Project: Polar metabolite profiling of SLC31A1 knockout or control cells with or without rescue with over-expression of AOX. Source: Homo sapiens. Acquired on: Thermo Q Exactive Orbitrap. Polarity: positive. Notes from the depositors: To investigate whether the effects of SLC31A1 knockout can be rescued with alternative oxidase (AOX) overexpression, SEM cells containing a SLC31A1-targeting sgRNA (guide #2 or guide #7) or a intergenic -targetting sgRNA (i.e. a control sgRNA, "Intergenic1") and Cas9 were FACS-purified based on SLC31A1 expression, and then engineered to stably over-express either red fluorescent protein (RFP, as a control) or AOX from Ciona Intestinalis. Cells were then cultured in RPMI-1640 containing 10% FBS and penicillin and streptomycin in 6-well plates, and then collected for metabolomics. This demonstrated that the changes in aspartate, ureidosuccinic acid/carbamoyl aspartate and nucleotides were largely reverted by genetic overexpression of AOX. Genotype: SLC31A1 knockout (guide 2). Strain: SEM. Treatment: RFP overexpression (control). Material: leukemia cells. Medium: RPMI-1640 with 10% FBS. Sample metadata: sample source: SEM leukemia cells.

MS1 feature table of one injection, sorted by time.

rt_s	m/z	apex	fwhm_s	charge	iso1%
131	247.088	5.5e4	94	-	-
132	230.175	1.6e5	18	-	-
132	166.050	1.5e5	12	-	-
132	516.008	1.1e5	12	-	-
132	219.113	8.8e4	16	-	-
132	219.057	8.3e4	13	-	-
132	183.102	6.8e4	63	-	-
132	181.122	5.7e4	12	-	-
132	813.540	5.0e4	18	-	-
132	462.966	4.8e4	44	-	-
132	868.670	4.6e4	16	-	-
132	903.392	4.1e4	9	-	-
132	179.064	3.9e4	24	-	-
134	300.201	3.0e5	13	-	-
134	283.175	2.0e5	13	-	-
134	224.029	1.6e5	9	-	-
134	427.094	1.6e5	10	-	-
134	90.066	1.2e5	21	-	-
134	400.242	7.9e4	16	-	-
134	270.103	7.6e4	63	-	-
134	251.047	5.4e4	18	-	-
134	155.045	4.3e4	36	-	-
135	870.988	9.5e4	35	-	-
135	648.625	7.7e4	45	-	-
135	156.138	7.4e4	78	-	-
135	272.186	5.3e4	26	-	-
135	275.113	5.0e4	9	-	-
135	722.592	4.0e4	13	-	-
137	87.623	3.6e5	29	-	-
137	816.639	2.8e5	69	1	44
137	196.097	1.8e5	12	-	-
137	174.149	1.5e5	14	-	-
137	446.991	1.3e5	29	-	-
137	78.174	1.1e5	20	-	-
137	749.614	1.1e5	67	-	-
137	870.687	7.7e4	60	-	-
137	302.195	7.1e4	7	-	-
137	892.672	6.5e4	36	-	-
137	162.038	5.8e4	17	-	-
137	154.044	5.3e4	82	-	-
137	803.629	5.1e4	27	-	-
138	528.180	3.1e5	6	-	-
138	198.149	2.0e5	9	-	-
138	842.653	1.5e5	67	1	54
138	365.007	1.4e5	7	-	-
138	404.074	1.3e5	8	-	-
138	367.004	1.0e5	11	-	-
138	353.115	9.7e4	7	-	-
138	144.138	8.0e4	94	-	-
138	216.159	6.5e4	20	-	-
138	186.112	5.8e4	47	-	-
138	866.583	5.6e4	20	-	-
138	79.029	5.5e4	172	-	-
138	194.085	5.3e4	29	-	-
138	755.531	5.1e4	30	-	-
138	825.614	4.2e4	7	-	-
140	439.026	8.3e4	9	-	-
140	258.170	5.6e4	30	-	-
140	160.133	5.5e4	87	-	-
140	128.107	4.8e4	35	-	-
141	254.211	4.5e4	15	-	-
141	225.196	4.0e4	15	-	-
143	177.112	8.9e4	35	-	-
143	568.990	8.0e4	24	-	-
144	212.149	2.5e5	38	-	-
144	128.143	4.9e4	47	-	-
144	163.148	4.5e4	26	-	-
146	214.107	2.1e5	38	-	-
146	124.076	5.7e4	59	-	-
146	798.533	4.8e4	14	-	-
146	114.037	4.7e4	9	-	-
146	123.040	4.6e4	11	-	-
147	208.016	1.8e5	17	-	-
147	216.123	1.2e5	53	-	-
147	181.026	9.3e4	12	-	-
147	437.046	6.5e4	39	-	-
147	222.053	6.4e4	35	-	-
147	373.060	5.7e4	15	-	-
147	168.079	4.8e4	11	-	-
149	332.330	1.4e5	51	-	-
149	169.134	7.6e4	18	-	-
149	136.063	6.0e4	6	-	-
149	306.190	5.3e4	29	-	-
149	167.089	4.6e4	6	-	-
149	377.165	4.5e4	14	-	-
150	223.154	5.3e4	21	-	-
150	476.305	4.6e4	18	-	-
150	202.144	4.1e4	21	-	-
152	517.121	5.6e4	12	-	-
152	294.054	5.0e4	27	-	-
152	181.122	4.6e4	14	-	-
152	400.253	4.1e4	6	-	-
152	209.138	3.9e4	15	-	-
153	136.112	5.9e4	69	-	-
153	210.170	4.9e4	9	-	-
153	184.133	4.5e4	44	-	-
155	198.113	6.0e4	65	-	-
155	113.107	5.8e4	66	-	-
155	156.102	4.8e4	72	-	-
155	270.170	4.0e4	11	-	-
